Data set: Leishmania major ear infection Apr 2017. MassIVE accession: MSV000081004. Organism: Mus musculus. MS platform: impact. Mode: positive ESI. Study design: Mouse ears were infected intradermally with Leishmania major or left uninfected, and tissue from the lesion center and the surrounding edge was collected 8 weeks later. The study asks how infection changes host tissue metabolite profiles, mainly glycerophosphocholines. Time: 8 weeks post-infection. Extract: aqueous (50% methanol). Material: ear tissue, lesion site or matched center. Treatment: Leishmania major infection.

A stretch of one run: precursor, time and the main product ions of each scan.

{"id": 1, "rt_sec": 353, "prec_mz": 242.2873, "m_z": [242.290, 226.150, 224.176, 223.166, 214.226, 207.135, 176.078, 148.043, 145.047, 135.096, 133.030, 131.036, 130.056, 129.054, 127.042, 115.019, 113.022, 112.039, 107.065, 95.022, 77.018], "i": [100.0, 12.2, 7.1, 6.7, 8.2, 7.8, 11.4, 8.6, 7.8, 10.2, 8.6, 7.1, 11.8, 51.4, 8.6, 14.9, 18.0, 6.3, 12.9, 9.8, 17.7]}

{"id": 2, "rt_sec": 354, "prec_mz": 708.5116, "m_z": [708.514, 705.549, 665.461, 664.463, 663.455, 609.397, 608.395, 607.392, 607.317, 553.345, 552.329, 551.330, 497.274, 496.272, 495.267, 441.203, 440.206, 439.203, 385.147, 384.146, 383.143, 328.081, 327.080, 307.113, 300.069, 269.061, 264.270, 252.051, 251.052, 184.077, 147.122, 125.005, 105.074, 104.112, 91.061, 86.103], "i": [17.4, 2.4, 3.7, 18.3, 40.8, 4.1, 27.0, 52.0, 4.5, 3.1, 18.8, 42.3, 5.5, 29.1, 100.0, 3.7, 18.3, 67.8, 4.0, 18.7, 62.2, 8.6, 77.4, 9.7, 2.1, 4.0, 3.6, 6.0, 22.7, 45.0, 20.1, 8.1, 2.5, 3.8, 7.8, 6.5]}

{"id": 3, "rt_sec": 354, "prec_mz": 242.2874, "m_z": [242.290, 177.085, 163.081, 160.086, 145.050, 136.022, 133.027, 131.048, 130.053, 129.052, 113.022, 111.035, 107.092, 95.011], "i": [100.0, 2.7, 3.7, 3.5, 18.0, 3.5, 3.0, 5.5, 2.7, 24.0, 4.2, 5.3, 5.1, 6.7]}

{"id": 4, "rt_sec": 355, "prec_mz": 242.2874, "m_z": [242.288, 227.143, 223.149, 170.049, 147.036, 145.046, 132.028, 131.031, 129.050, 113.020, 111.040, 98.986, 97.021, 95.013, 85.105, 84.063, 78.064, 78.029], "i": [100.0, 6.2, 4.7, 5.2, 7.3, 18.2, 5.5, 7.3, 15.6, 19.5, 4.9, 4.9, 4.9, 6.5, 4.2, 6.5, 3.1, 10.7]}

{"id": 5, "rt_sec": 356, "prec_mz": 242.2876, "m_z": [242.287, 223.160, 149.014, 145.048, 134.078, 130.058, 129.051, 113.052, 111.041, 95.014, 82.059], "i": [100.0, 6.2, 10.3, 4.0, 9.9, 12.9, 41.2, 5.1, 8.1, 8.5, 11.0]}

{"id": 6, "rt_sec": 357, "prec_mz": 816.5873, "m_z": [816.579, 814.678, 813.654, 812.631, 759.527, 758.525, 757.519, 755.508, 634.666, 633.521, 612.566, 611.534, 547.469, 308.997, 264.270, 237.218, 185.082, 184.077, 184.038, 182.134, 164.995, 159.120, 153.144, 151.104, 149.137, 146.985, 125.006, 97.108, 95.092, 93.074, 91.060, 86.103, 83.093, 81.076, 80.063, 79.062], "i": [14.3, 3.9, 2.4, 2.3, 1.8, 9.5, 11.6, 2.1, 2.0, 6.9, 2.6, 3.5, 5.5, 1.7, 4.9, 2.2, 4.3, 100.0, 1.8, 1.8, 2.1, 1.9, 4.8, 1.9, 1.8, 13.6, 18.3, 2.1, 2.4, 3.0, 1.9, 30.2, 9.6, 4.3, 2.0, 5.9]}

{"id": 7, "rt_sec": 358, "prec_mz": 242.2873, "m_z": [242.286, 225.141, 223.157, 201.116, 159.098, 147.045, 145.048, 131.032, 130.057, 115.017, 113.011, 111.038], "i": [100.0, 12.4, 14.9, 18.3, 11.4, 24.3, 28.2, 11.4, 20.8, 15.3, 9.4, 17.3]}

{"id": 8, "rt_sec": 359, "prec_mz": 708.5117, "m_z": [708.513, 665.459, 664.458, 663.456, 609.401, 608.397, 607.392, 553.332, 552.334, 551.330, 497.273, 496.270, 495.267, 441.213, 440.209, 439.204, 385.145, 384.144, 383.144, 363.174, 329.089, 328.082, 327.079, 327.015, 308.117, 307.110, 252.054, 251.049, 185.082, 184.079, 148.124, 147.122, 125.006, 119.090, 105.076, 91.061], "i": [14.3, 3.0, 15.6, 34.8, 2.7, 22.3, 59.7, 4.4, 21.6, 48.9, 3.5, 31.5, 100.0, 5.0, 23.4, 92.0, 3.2, 23.1, 85.9, 5.3, 2.2, 20.7, 96.9, 1.8, 2.2, 12.5, 5.3, 37.4, 1.5, 13.3, 2.2, 19.3, 2.3, 1.5, 2.4, 4.8]}

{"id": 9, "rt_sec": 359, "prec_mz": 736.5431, "m_z": [736.546, 734.569, 734.421, 683.412, 682.494, 681.471, 663.461, 551.318, 520.593, 496.265, 486.203, 403.194, 383.137, 373.090, 327.080, 286.192, 250.231, 189.170, 185.080, 184.079, 173.114, 163.151, 147.121, 146.988, 125.004, 124.941, 123.122, 110.112, 99.088, 97.107, 93.079, 87.052, 86.103, 83.091, 81.081, 75.107], "i": [5.9, 6.3, 2.6, 3.0, 3.8, 3.5, 6.4, 2.8, 3.8, 3.2, 3.9, 2.5, 4.0, 3.0, 7.1, 2.6, 2.3, 2.9, 12.8, 100.0, 2.3, 2.6, 3.3, 6.0, 19.2, 2.7, 2.4, 2.5, 3.4, 3.7, 3.4, 4.9, 32.3, 2.9, 3.1, 18.1]}

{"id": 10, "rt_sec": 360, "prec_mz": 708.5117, "m_z": [708.510, 665.461, 664.456, 663.455, 609.403, 608.396, 607.392, 553.339, 552.334, 551.330, 497.272, 496.271, 495.267, 495.182, 441.211, 440.209, 439.204, 385.146, 384.146, 383.142, 363.172, 328.083, 327.080, 308.117, 307.112, 252.052, 251.049, 184.078, 175.019, 161.139, 148.124, 147.121, 125.008, 119.091, 91.060, 86.103], "i": [15.6, 3.1, 11.1, 38.9, 4.1, 19.8, 55.9, 2.9, 16.2, 51.4, 6.3, 27.8, 98.2, 2.6, 3.4, 21.0, 85.2, 2.9, 20.9, 84.1, 3.1, 17.1, 100.0, 2.8, 12.4, 4.7, 33.7, 11.4, 2.3, 2.0, 2.5, 20.7, 3.3, 2.7, 7.0, 4.3]}

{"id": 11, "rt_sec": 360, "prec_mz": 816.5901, "m_z": [816.584, 813.670, 758.522, 757.516, 755.487, 751.527, 634.526, 633.520, 611.541, 547.473, 265.276, 264.272, 205.198, 185.082, 184.077, 164.995, 153.120, 146.987, 135.112, 125.004, 124.945, 121.107, 119.092, 109.108, 107.094, 98.991, 97.107, 97.072, 95.088, 93.078, 87.106, 86.103, 83.092, 83.072, 81.076, 79.064], "i": [19.0, 2.3, 8.9, 18.3, 2.3, 2.1, 3.1, 5.1, 9.0, 6.6, 1.8, 4.1, 1.8, 7.4, 100.0, 2.4, 3.4, 23.8, 2.0, 22.3, 2.1, 1.8, 2.6, 3.4, 2.1, 2.5, 7.6, 2.0, 3.2, 2.5, 3.1, 59.5, 10.4, 2.0, 3.5, 2.6]}

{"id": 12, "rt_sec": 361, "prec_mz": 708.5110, "m_z": [708.511, 665.463, 664.458, 663.454, 609.400, 608.394, 607.391, 553.335, 552.332, 551.330, 497.274, 496.270, 495.267, 495.177, 441.210, 440.209, 439.205, 385.155, 384.145, 383.142, 363.169, 329.087, 328.083, 327.080, 308.114, 307.111, 252.056, 251.049, 185.077, 184.077, 148.124, 147.121, 125.006, 105.076, 91.061, 86.103], "i": [20.6, 2.8, 16.4, 36.8, 4.1, 23.3, 47.8, 3.3, 19.1, 50.4, 5.5, 31.5, 99.5, 1.4, 4.4, 18.1, 88.1, 2.4, 22.2, 77.9, 2.2, 2.8, 19.9, 100.0, 2.1, 10.8, 3.6, 37.4, 1.6, 9.9, 3.0, 21.1, 3.2, 2.3, 6.1, 3.0]}

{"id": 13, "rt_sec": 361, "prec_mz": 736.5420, "m_z": [689.459, 681.476, 551.334, 495.264, 486.035, 485.202, 463.347, 440.210, 439.207, 399.245, 384.153, 383.131, 365.229, 286.991, 264.273, 251.049, 201.118, 186.090, 185.078, 184.078, 146.985, 145.109, 143.014, 142.950, 131.088, 125.006, 107.088, 98.990, 97.116, 95.085, 88.053, 87.050, 86.104, 82.046, 81.078, 75.108], "i": [2.2, 3.1, 2.0, 2.5, 2.0, 2.9, 1.7, 1.8, 4.9, 1.9, 1.7, 1.6, 1.7, 5.5, 2.0, 2.2, 1.7, 1.6, 3.1, 100.0, 10.8, 1.6, 1.6, 1.9, 2.3, 14.9, 2.2, 3.8, 2.2, 1.9, 1.6, 5.4, 24.1, 1.7, 6.9, 8.9]}

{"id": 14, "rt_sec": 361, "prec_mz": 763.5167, "m_z": [707.497, 185.080, 184.077, 146.984, 125.005, 104.112, 102.134, 101.077, 87.106, 86.104, 85.107, 83.092, 81.075], "i": [2.8, 2.7, 100.0, 2.4, 16.7, 2.6, 6.5, 24.0, 1.3, 27.9, 1.2, 1.1, 1.4]}

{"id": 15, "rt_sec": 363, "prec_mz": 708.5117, "m_z": [708.508, 665.458, 664.460, 663.454, 609.395, 608.396, 607.392, 553.340, 552.332, 551.329, 498.276, 497.271, 496.270, 495.267, 441.216, 440.208, 439.204, 385.146, 384.145, 383.142, 363.173, 329.089, 328.083, 327.080, 308.114, 307.113, 252.054, 251.050, 184.077, 148.124, 147.122, 133.105, 125.005, 119.088, 91.059, 86.103], "i": [2.2, 1.7, 8.7, 22.3, 3.3, 18.6, 47.5, 2.8, 17.8, 51.0, 1.3, 6.2, 29.2, 100.0, 3.3, 24.1, 79.3, 2.5, 12.8, 62.5, 4.4, 1.8, 16.1, 74.6, 1.3, 8.7, 4.1, 30.5, 14.8, 1.6, 15.5, 1.4, 2.1, 1.4, 3.0, 2.6]}

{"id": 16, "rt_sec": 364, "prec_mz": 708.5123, "m_z": [708.509, 665.459, 664.459, 663.453, 609.397, 608.399, 608.310, 607.393, 607.324, 553.337, 552.333, 551.330, 497.272, 496.270, 495.267, 441.210, 440.207, 439.204, 385.143, 384.145, 383.142, 363.175, 329.085, 328.084, 327.080, 308.113, 307.113, 252.053, 251.050, 185.078, 184.077, 148.126, 147.122, 125.005, 91.060, 86.102], "i": [11.1, 3.8, 18.2, 31.1, 5.0, 20.3, 1.5, 51.4, 2.4, 3.4, 19.3, 53.3, 5.1, 27.2, 100.0, 2.9, 22.8, 75.6, 3.4, 17.3, 69.3, 2.1, 1.6, 12.6, 73.7, 2.0, 9.7, 2.8, 26.1, 1.9, 16.3, 2.2, 15.3, 3.3, 4.9, 4.2]}

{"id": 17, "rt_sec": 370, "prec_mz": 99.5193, "m_z": [98.014, 97.016, 92.956, 88.014, 74.944], "i": [30.9, 100.0, 21.5, 19.9, 11.3]}

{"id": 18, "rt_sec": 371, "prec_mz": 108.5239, "m_z": [107.021, 106.020, 98.014, 97.016, 94.950, 92.952, 89.009, 88.012, 74.946], "i": [11.9, 32.6, 12.6, 100.0, 8.4, 11.5, 10.3, 13.8, 10.7]}

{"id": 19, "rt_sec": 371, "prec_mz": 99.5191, "m_z": [98.014, 97.015, 93.951, 92.954, 89.007, 88.011, 79.008, 74.946], "i": [19.5, 100.0, 4.3, 20.1, 6.5, 28.0, 6.7, 9.4]}

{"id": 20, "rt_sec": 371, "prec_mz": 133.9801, "m_z": [118.969, 115.968, 107.093, 102.979, 102.932, 98.014, 94.949, 92.955, 88.046, 76.937, 74.945], "i": [9.5, 13.6, 13.6, 11.9, 4.5, 11.5, 8.2, 100.0, 14.0, 7.0, 65.0]}

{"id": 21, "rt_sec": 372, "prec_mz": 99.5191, "m_z": [98.014, 97.016, 94.950, 92.956, 89.005, 88.030, 88.011, 84.950, 80.980, 80.005], "i": [29.3, 100.0, 3.9, 18.1, 8.3, 6.4, 20.7, 1.7, 2.6, 3.7]}

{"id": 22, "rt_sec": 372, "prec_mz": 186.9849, "m_z": [173.125, 168.956, 152.960, 150.962, 133.961, 128.968, 122.972, 122.938, 120.979, 119.978, 119.001, 118.971, 117.976, 116.976, 116.960, 104.958, 96.964, 87.946, 86.948, 84.965], "i": [4.5, 4.7, 7.4, 2.9, 7.8, 9.1, 3.1, 4.9, 6.4, 20.4, 6.8, 100.0, 4.3, 12.0, 4.9, 4.3, 8.9, 5.6, 4.5, 2.9]}

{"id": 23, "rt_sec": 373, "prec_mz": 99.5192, "m_z": [98.014, 97.016, 92.954, 89.008, 88.032, 88.011, 74.945], "i": [23.1, 100.0, 15.5, 5.4, 8.7, 64.3, 13.5]}

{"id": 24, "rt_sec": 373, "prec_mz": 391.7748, "m_z": [391.776, 355.212, 343.203, 341.088, 339.212, 338.209, 337.208, 331.216, 331.188, 320.206, 319.197, 313.205, 264.281, 258.051, 236.098, 217.990, 216.981, 207.057, 198.971, 190.967, 185.035, 184.078, 180.958, 172.959, 161.992, 154.945, 153.997, 147.000, 136.938, 133.004, 125.005, 124.970, 118.929, 104.115, 95.056, 86.103], "i": [30.8, 23.8, 7.9, 8.0, 10.9, 18.6, 100.0, 12.6, 8.6, 8.4, 30.5, 8.0, 8.0, 8.0, 7.7, 9.8, 68.6, 7.9, 33.0, 32.0, 7.1, 25.3, 9.0, 9.8, 10.5, 19.0, 8.4, 12.8, 18.8, 7.5, 38.1, 10.9, 10.2, 41.0, 9.2, 45.2]}

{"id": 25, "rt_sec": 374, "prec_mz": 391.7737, "m_z": [391.776, 371.266, 358.115, 355.216, 338.212, 337.207, 331.221, 319.200, 311.189, 292.702, 264.270, 230.993, 228.916, 217.987, 216.984, 200.954, 198.972, 190.966, 190.057, 184.078, 180.962, 172.955, 162.951, 154.950, 151.048, 147.004, 136.935, 130.001, 125.004, 116.999, 110.982, 104.112, 98.991, 86.102, 84.967, 80.065], "i": [34.9, 6.2, 6.2, 12.4, 20.3, 100.0, 11.5, 16.2, 10.0, 7.5, 6.3, 6.9, 6.8, 7.7, 30.5, 6.2, 19.4, 28.9, 7.1, 21.5, 10.2, 35.9, 8.2, 10.5, 8.5, 8.0, 14.3, 10.0, 17.5, 7.4, 6.9, 31.7, 6.3, 52.3, 7.8, 11.9]}

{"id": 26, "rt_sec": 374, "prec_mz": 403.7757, "m_z": [363.232, 362.207, 361.203, 355.215, 343.196, 339.220, 338.205, 337.207, 319.194, 258.041, 234.986, 216.984, 211.069, 208.974, 198.970, 191.079, 190.964, 189.048, 184.077, 183.038, 180.960, 172.959, 164.999, 155.040, 154.946, 147.005, 136.937, 129.998, 128.990, 125.005, 118.926, 104.115, 98.992, 97.971, 95.091, 86.103], "i": [11.9, 13.7, 49.7, 13.9, 85.0, 11.7, 16.4, 66.9, 32.1, 10.6, 11.2, 30.6, 13.3, 11.7, 41.1, 10.8, 15.5, 22.0, 47.2, 11.7, 34.6, 24.7, 9.9, 9.9, 45.6, 19.3, 13.3, 16.4, 32.8, 77.5, 12.6, 60.2, 15.7, 11.7, 11.9, 100.0]}

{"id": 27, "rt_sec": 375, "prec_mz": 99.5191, "m_z": [98.014, 97.016, 94.005, 93.965, 92.978, 92.957, 89.884, 89.011, 88.056, 88.033, 88.011, 79.023, 79.004, 74.945], "i": [6.6, 100.0, 5.1, 6.6, 2.5, 5.7, 7.1, 6.1, 4.3, 14.6, 30.5, 4.4, 4.4, 3.1]}

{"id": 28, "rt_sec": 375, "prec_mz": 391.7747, "m_z": [391.772, 355.221, 339.219, 338.214, 337.208, 331.217, 319.198, 313.207, 304.842, 258.047, 246.919, 228.972, 216.983, 213.086, 198.971, 190.968, 184.078, 183.026, 181.036, 180.963, 172.955, 165.013, 162.952, 154.947, 147.002, 136.936, 128.992, 125.004, 118.925, 110.983, 104.114, 98.992, 91.060, 86.104, 82.071, 79.063], "i": [24.2, 17.4, 9.6, 25.9, 100.0, 12.2, 16.2, 5.9, 6.0, 8.8, 7.4, 5.3, 51.4, 5.7, 16.7, 26.8, 19.2, 5.3, 7.5, 24.2, 26.4, 8.0, 6.4, 10.9, 10.1, 17.4, 9.3, 18.0, 7.7, 11.6, 33.8, 7.5, 13.8, 58.2, 6.0, 6.4]}

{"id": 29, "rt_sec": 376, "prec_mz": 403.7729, "m_z": [403.775, 362.213, 361.210, 355.218, 344.195, 343.196, 338.209, 337.206, 331.219, 320.213, 319.196, 313.206, 289.192, 271.127, 250.943, 234.988, 216.981, 208.081, 198.973, 190.965, 184.077, 172.959, 165.012, 155.041, 154.947, 146.997, 136.937, 128.991, 125.006, 118.929, 104.111, 97.972, 86.104, 84.966, 83.094, 79.063], "i": [30.2, 9.6, 54.3, 12.9, 19.9, 100.0, 24.1, 60.9, 22.7, 10.8, 11.7, 9.6, 10.1, 10.1, 11.9, 13.4, 47.5, 12.4, 17.8, 19.9, 49.4, 17.3, 14.5, 10.5, 36.3, 11.0, 23.9, 24.6, 86.9, 27.2, 77.5, 13.1, 82.9, 22.5, 10.5, 15.9]}

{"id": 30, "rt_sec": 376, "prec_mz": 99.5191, "m_z": [98.014, 97.016, 96.014, 93.963, 92.954, 89.008, 88.012, 86.007, 79.028], "i": [15.1, 100.0, 10.2, 3.7, 2.8, 4.6, 58.7, 5.1, 7.1]}
